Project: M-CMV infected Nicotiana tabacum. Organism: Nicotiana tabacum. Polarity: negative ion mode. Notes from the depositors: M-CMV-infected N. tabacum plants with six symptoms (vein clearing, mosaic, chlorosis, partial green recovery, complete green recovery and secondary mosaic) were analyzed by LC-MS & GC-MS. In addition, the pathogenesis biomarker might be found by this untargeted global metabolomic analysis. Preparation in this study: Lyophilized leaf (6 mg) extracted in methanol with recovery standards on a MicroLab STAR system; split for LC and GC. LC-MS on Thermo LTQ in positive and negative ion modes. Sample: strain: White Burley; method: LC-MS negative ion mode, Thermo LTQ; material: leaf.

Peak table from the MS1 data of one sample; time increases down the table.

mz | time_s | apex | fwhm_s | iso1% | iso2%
299.8 | 39 | 5.0e3 | 2 | - | -
462.7 | 39 | 4.9e3 | 3 | - | -
568.7 | 39 | 4.8e3 | 2 | 33 | -
703.6 | 39 | 4.7e3 | 2 | - | -
841.4 | 39 | 4.2e3 | 3 | - | -
677.6 | 39 | 4.2e3 | 2 | 60 | -
741.8 | 39 | 4.1e3 | 3 | 59 | -
778.6 | 39 | 4.1e3 | 4 | 53 | -
486.3 | 39 | 3.9e3 | 4 | - | -
669.6 | 39 | 3.9e3 | 3 | 62 | -
869.6 | 39 | 3.9e3 | 1 | 46 | -
943.7 | 39 | 3.9e3 | 4 | 48 | -
548.9 | 39 | 3.6e3 | 4 | - | -
724.6 | 39 | 3.6e3 | 3 | - | -
706.7 | 39 | 3.2e3 | 4 | - | -
650.8 | 39 | 3.2e3 | 4 | 49 | -
665.8 | 39 | 3.0e3 | 3 | - | -
738.1 | 39 | 2.7e3 | 3 | - | -
477.8 | 39 | 2.5e3 | 3 | - | -
761.6 | 39 | 2.5e3 | 3 | - | -
638.7 | 39 | 2.5e3 | 3 | - | -
319.4 | 39 | 2.4e3 | 5 | - | -
905.4 | 39 | 2.4e3 | 4 | - | -
751.8 | 39 | 2.3e3 | 3 | - | -
752.7 | 39 | 2.3e3 | 4 | - | -
786.7 | 39 | 2.2e3 | 4 | - | -
791.6 | 39 | 2.2e3 | 2 | - | -
935.6 | 39 | 2.1e3 | 3 | 74 | -
734.1 | 39 | 2.0e3 | 5 | - | -
908.6 | 39 | 1.9e3 | 2 | - | -
984.5 | 39 | 1.9e3 | 5 | 89 | -
801.6 | 39 | 1.8e3 | 5 | - | -
902.6 | 39 | 1.8e3 | 3 | 82 | -
580.8 | 39 | 1.8e3 | 4 | - | -
865.6 | 39 | 1.7e3 | 3 | - | -
925.9 | 39 | 1.7e3 | 3 | - | -
918.4 | 39 | 1.7e3 | 4 | - | -
645.8 | 39 | 1.6e3 | 4 | - | -
805.6 | 39 | 4.9e3 | 2 | 65 | -
298.8 | 39 | 4.6e3 | 3 | - | -
499.8 | 39 | 4.6e3 | 2 | - | -
152.1 | 39 | 4.3e3 | 2 | - | -
688.9 | 39 | 4.3e3 | 2 | - | -
782.6 | 39 | 3.7e3 | 3 | - | -
807.6 | 39 | 3.4e3 | 4 | - | -
690.8 | 39 | 3.3e3 | 5 | - | -
460.9 | 39 | 3.3e3 | 3 | - | -
218.0 | 39 | 3.2e3 | 3 | - | -
868.9 | 39 | 3.2e3 | 4 | - | -
485.7 | 39 | 3.2e3 | 3 | - | -
804.6 | 39 | 3.1e3 | 3 | - | -
320.0 | 39 | 3.1e3 | 4 | - | -
803.5 | 39 | 3.0e3 | 3 | - | -
674.8 | 39 | 2.9e3 | 3 | - | -
735.7 | 39 | 2.8e3 | 4 | - | -
770.5 | 39 | 2.6e3 | 5 | - | -
789.6 | 39 | 2.6e3 | 3 | - | -
790.6 | 39 | 2.5e3 | 4 | - | -
548.1 | 39 | 2.5e3 | 4 | - | -
636.9 | 39 | 2.4e3 | 3 | - | -
822.0 | 39 | 2.3e3 | 3 | - | -
446.9 | 39 | 2.3e3 | 6 | - | -
176.1 | 39 | 2.2e3 | 3 | - | -
878.6 | 39 | 2.1e3 | 3 | - | -
875.2 | 39 | 2.0e3 | 3 | - | -
721.7 | 39 | 2.0e3 | 5 | - | -
867.8 | 39 | 2.0e3 | 3 | - | -
710.8 | 39 | 1.9e3 | 5 | - | -
998.1 | 39 | 1.9e3 | 3 | - | -
570.7 | 39 | 1.9e3 | 4 | - | -
584.9 | 39 | 1.8e3 | 4 | - | -
712.9 | 39 | 1.6e3 | 7 | - | -
916.9 | 39 | 1.5e3 | 2 | - | -
858.9 | 39 | 1.3e3 | 5 | - | -
260.1 | 40 | 4.6e3 | 4 | - | -
748.6 | 40 | 3.4e3 | 3 | - | -
369.0 | 40 | 3.2e3 | 7 | - | -
810.4 | 40 | 2.9e3 | 5 | - | -
487.0 | 40 | 2.6e3 | 3 | - | -
423.9 | 40 | 2.3e3 | 3 | - | -
873.2 | 40 | 2.3e3 | 3 | - | -
672.8 | 40 | 2.2e3 | 6 | - | -
819.6 | 40 | 2.2e3 | 3 | - | -
470.9 | 40 | 2.1e3 | 5 | - | -
524.1 | 40 | 2.0e3 | 3 | - | -
812.5 | 40 | 1.9e3 | 3 | - | -
835.1 | 40 | 1.8e3 | 2 | - | -
526.9 | 40 | 1.7e3 | 6 | - | -
830.9 | 40 | 1.7e3 | 3 | - | -
488.9 | 40 | 1.7e3 | 5 | - | -
589.0 | 40 | 1.7e3 | 3 | - | -
833.5 | 40 | 1.6e3 | 5 | - | -
685.5 | 40 | 1.6e3 | 3 | - | -
446.0 | 40 | 1.5e3 | 6 | - | -
534.0 | 40 | 1.5e3 | 9 | - | -
729.9 | 40 | 1.5e3 | 5 | - | -
775.3 | 40 | 1.5e3 | 5 | - | -
521.8 | 40 | 1.4e3 | 3 | - | -
572.0 | 40 | 1.3e3 | 7 | - | -
508.0 | 40 | 1.2e3 | 6 | - | -
219.0 | 40 | 5.2e3 | 12 | - | -
386.9 | 40 | 5.2e3 | 7 | - | -
324.0 | 40 | 4.0e3 | 3 | - | -
386.0 | 40 | 3.7e3 | 3 | - | -
422.9 | 40 | 3.6e3 | 2 | - | -
298.1 | 40 | 3.5e3 | 3 | - | -
348.0 | 40 | 3.5e3 | 5 | - | -
510.0 | 40 | 3.0e3 | 1 | - | -
800.6 | 40 | 2.9e3 | 5 | - | -
272.0 | 40 | 2.9e3 | 5 | - | -
407.9 | 40 | 2.9e3 | 1 | - | -
280.1 | 40 | 2.9e3 | 3 | - | -
739.1 | 40 | 2.8e3 | 5 | - | -
307.1 | 40 | 2.8e3 | 3 | - | -
634.9 | 40 | 2.7e3 | 4 | - | -
722.5 | 40 | 2.6e3 | 3 | - | -
450.3 | 40 | 2.4e3 | 3 | - | -
773.3 | 40 | 2.4e3 | 5 | - | -
388.9 | 40 | 2.4e3 | 3 | - | -
952.6 | 40 | 2.2e3 | 4 | 92 | -
519.9 | 40 | 2.1e3 | 5 | - | -
744.9 | 40 | 2.1e3 | 5 | - | -
976.6 | 40 | 1.9e3 | 4 | - | -
546.0 | 40 | 1.6e3 | 3 | - | -
779.9 | 40 | 1.6e3 | 3 | - | -
859.8 | 40 | 1.5e3 | 4 | - | -
409.0 | 41 | 5.2e3 | 2 | - | -
221.1 | 41 | 5.1e3 | 3 | - | -
629.1 | 41 | 4.9e3 | 2 | - | -
148.1 | 41 | 4.9e3 | 4 | - | -
230.1 | 41 | 4.6e3 | 3 | - | -
433.1 | 41 | 4.6e3 | 2 | - | -
598.0 | 41 | 4.4e3 | 3 | - | -
448.1 | 41 | 4.4e3 | 2 | - | -
325.0 | 41 | 4.2e3 | 3 | - | -
318.1 | 41 | 3.8e3 | 2 | - | -
116.1 | 41 | 3.8e3 | 3 | - | -
596.0 | 41 | 3.6e3 | 3 | - | -
331.2 | 41 | 3.5e3 | 3 | - | -
388.0 | 41 | 3.3e3 | 5 | - | -
510.8 | 41 | 3.3e3 | 4 | - | -
469.9 | 41 | 3.3e3 | 4 | - | -
590.9 | 41 | 3.3e3 | 4 | - | -
396.1 | 41 | 2.9e3 | 3 | - | -
488.0 | 41 | 2.9e3 | 4 | - | -
344.1 | 41 | 2.7e3 | 5 | - | -
400.1 | 41 | 2.6e3 | 5 | - | -
169.2 | 41 | 2.5e3 | 4 | - | -
597.1 | 41 | 2.4e3 | 6 | - | -
823.1 | 41 | 2.4e3 | 3 | - | -
628.1 | 41 | 2.4e3 | 3 | - | -
182.2 | 41 | 2.3e3 | 4 | - | -
456.9 | 41 | 2.3e3 | 2 | - | -
435.0 | 41 | 2.2e3 | 6 | - | -
302.0 | 41 | 2.2e3 | 3 | - | -
567.0 | 41 | 2.2e3 | 2 | - | -
394.0 | 41 | 2.0e3 | 2 | - | -
993.1 | 41 | 2.0e3 | 4 | - | -
544.0 | 41 | 1.8e3 | 5 | - | -
590.0 | 41 | 1.8e3 | 3 | - | -
456.1 | 41 | 1.8e3 | 1 | - | -
557.0 | 41 | 1.7e3 | 3 | - | -
481.0 | 41 | 1.7e3 | 2 | - | -
402.8 | 41 | 5.0e3 | 5 | - | -
397.0 | 41 | 4.9e3 | 2 | - | -
406.0 | 41 | 4.1e3 | 2 | - | -
434.1 | 41 | 3.1e3 | 3 | - | -
358.3 | 41 | 3.1e3 | 2 | - | -
281.2 | 41 | 2.7e3 | 4 | - | -
613.1 | 41 | 2.4e3 | 2 | - | -
329.0 | 41 | 2.3e3 | 4 | - | -
174.2 | 41 | 2.2e3 | 5 | - | -
441.8 | 41 | 2.0e3 | 5 | - | -
566.1 | 41 | 1.9e3 | 2 | - | -
621.9 | 41 | 1.8e3 | 7 | - | -
660.4 | 41 | 1.6e3 | 3 | - | -
390.1 | 41 | 1.4e3 | 5 | - | -
403.2 | 42 | 3.7e3 | 3 | - | -
469.0 | 42 | 2.9e3 | 6 | - | -
476.2 | 42 | 2.9e3 | 3 | - | -
498.0 | 42 | 2.0e3 | 7 | - | -
345.1 | 42 | 1.9e3 | 7 | - | -
552.0 | 42 | 1.8e3 | 3 | - | -
427.9 | 42 | 1.7e3 | 2 | - | -
427.0 | 42 | 1.4e3 | 3 | - | -
504.1 | 42 | 1.3e3 | 4 | - | -
274.3 | 42 | 1.0e3 | 4 | - | -
672.0 | 42 | 9.2e2 | 5 | - | -
740.9 | 42 | 8.2e2 | 3 | - | -
228.1 | 42 | 2.9e3 | 4 | - | -
311.0 | 42 | 1.9e3 | 3 | - | -
551.0 | 42 | 1.7e3 | 6 | - | -
562.0 | 42 | 1.7e3 | 3 | - | -
314.4 | 42 | 1.7e3 | 2 | - | -
592.1 | 42 | 1.6e3 | 4 | - | -
631.1 | 42 | 1.1e3 | 5 | - | -
468.0 | 42 | 1.1e3 | 2 | - | -
689.0 | 42 | 9.2e2 | 4 | - | -
530.2 | 42 | 9.0e2 | 3 | - | -
576.1 | 42 | 8.7e2 | 4 | - | -
